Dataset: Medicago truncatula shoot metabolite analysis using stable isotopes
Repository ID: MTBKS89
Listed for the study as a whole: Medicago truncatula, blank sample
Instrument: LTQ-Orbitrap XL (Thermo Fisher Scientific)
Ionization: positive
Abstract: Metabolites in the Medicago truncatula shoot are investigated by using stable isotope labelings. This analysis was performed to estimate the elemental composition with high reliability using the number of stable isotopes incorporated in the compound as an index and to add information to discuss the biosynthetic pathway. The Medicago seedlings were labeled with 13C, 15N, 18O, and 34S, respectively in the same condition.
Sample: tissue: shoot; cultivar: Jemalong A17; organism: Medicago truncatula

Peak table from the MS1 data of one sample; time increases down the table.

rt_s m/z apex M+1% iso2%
1453 311.135 1.5e5 - -
1453 241.204 1.4e5 - -
1453 310.131 1.3e5 - -
1453 587.277 1.3e5 53 -
1453 339.166 1.3e5 - -
1453 583.263 1.2e5 - -
1453 309.128 1.2e5 - -
1455 1012.330 4.4e5 82 69
1455 1011.326 4.1e5 - -
1455 1010.323 3.6e5 - -
1455 1009.320 2.6e5 - -
1455 1008.316 2.3e5 - -
1455 975.206 2.2e5 57 32
1455 315.087 2.0e5 - -
1455 1007.313 1.9e5 - -
1455 186.041 1.5e5 - -
1455 187.044 1.5e5 - -
1455 1006.310 1.5e5 - -
1455 186.543 1.3e5 - -
1455 1005.306 1.3e5 - -
1456 945.195 6.2e5 50 19
1456 982.319 1.6e5 89 40
1456 981.316 1.5e5 - -
1456 980.312 1.3e5 - -
1470 987.445 1.4e5 48 -
1472 420.245 1.2e5 - -
1475 492.304 6.3e5 - -
1475 491.300 4.5e5 - -
1475 490.297 3.2e5 - -
1475 488.290 3.0e5 - -
1475 489.293 2.8e5 - -
1475 487.287 2.7e5 - -
1475 486.283 2.7e5 - -
1475 485.280 2.5e5 - -
1475 500.269 2.4e5 - -
1475 499.266 2.3e5 - -
1475 484.277 2.3e5 - -
1475 483.273 2.1e5 - -
1475 498.262 1.9e5 - -
1475 186.185 1.8e5 - -
